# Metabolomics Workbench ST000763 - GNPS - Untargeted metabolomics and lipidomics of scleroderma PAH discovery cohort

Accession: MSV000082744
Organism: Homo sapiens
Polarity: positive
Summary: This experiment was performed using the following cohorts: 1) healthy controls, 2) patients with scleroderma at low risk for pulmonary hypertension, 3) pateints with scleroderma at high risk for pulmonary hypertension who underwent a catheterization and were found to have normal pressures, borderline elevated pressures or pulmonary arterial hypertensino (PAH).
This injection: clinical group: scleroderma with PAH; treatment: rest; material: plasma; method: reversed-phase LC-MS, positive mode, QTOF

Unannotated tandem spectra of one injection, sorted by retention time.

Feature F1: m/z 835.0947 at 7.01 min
#M/Z	relative abundance (%)
651.530	100
775.523	77
835.100	39
776.527	26
652.537	22
629.549	11
146.982	8
747.594	5
747.623	4
491.246	3

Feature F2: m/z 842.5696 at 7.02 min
#M/Z	relative abundance (%)
786.598	100
783.524	97
784.588	26
184.074	25
659.536	19
782.619	13
637.557	4
723.547	3

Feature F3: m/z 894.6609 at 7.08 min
#M/Z	relative abundance (%)
836.611	100
894.668	35
184.073	12
763.578	12
762.594	9
784.579	7
763.610	6
834.585	5
835.544	5
850.597	4
809.583	4
835.574	4
809.647	4
794.601	4

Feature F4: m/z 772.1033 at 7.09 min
#M/Z	relative abundance (%)
184.073	100
762.602	26
185.076	12
759.633	12
772.107	7
631.553	7
763.602	6
722.549	4
598.549	3
630.555	3

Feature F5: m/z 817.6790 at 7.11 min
#M/Z	relative abundance (%)
759.631	100
817.677	95
184.072	33
758.517	8

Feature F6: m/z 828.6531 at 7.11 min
#M/Z	relative abundance (%)
770.600	100
828.646	84
184.072	14

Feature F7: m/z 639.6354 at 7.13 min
#M/Z	relative abundance (%)
639.636	100
88.114	40
534.521	17
552.532	8
264.268	6
516.510	2
622.295	1
622.312	1

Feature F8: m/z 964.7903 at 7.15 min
#M/Z	relative abundance (%)
574.515	100
964.787	56
413.265	16

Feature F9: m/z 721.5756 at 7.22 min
#M/Z	relative abundance (%)
580.535	100
579.534	10

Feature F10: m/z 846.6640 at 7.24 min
#M/Z	relative abundance (%)
788.612	100
184.073	16

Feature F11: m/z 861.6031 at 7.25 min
#M/Z	relative abundance (%)
861.611	100
788.610	22
184.074	15
760.574	9
774.610	8
833.665	6
774.654	6
678.549	5
802.548	5
803.622	5
492.287	4
807.625	4
760.604	4
773.636	3

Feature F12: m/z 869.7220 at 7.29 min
#M/Z	relative abundance (%)
811.661	100
184.073	17
784.632	12
784.587	10
811.605	8
782.561	8
810.560	3
684.590	3
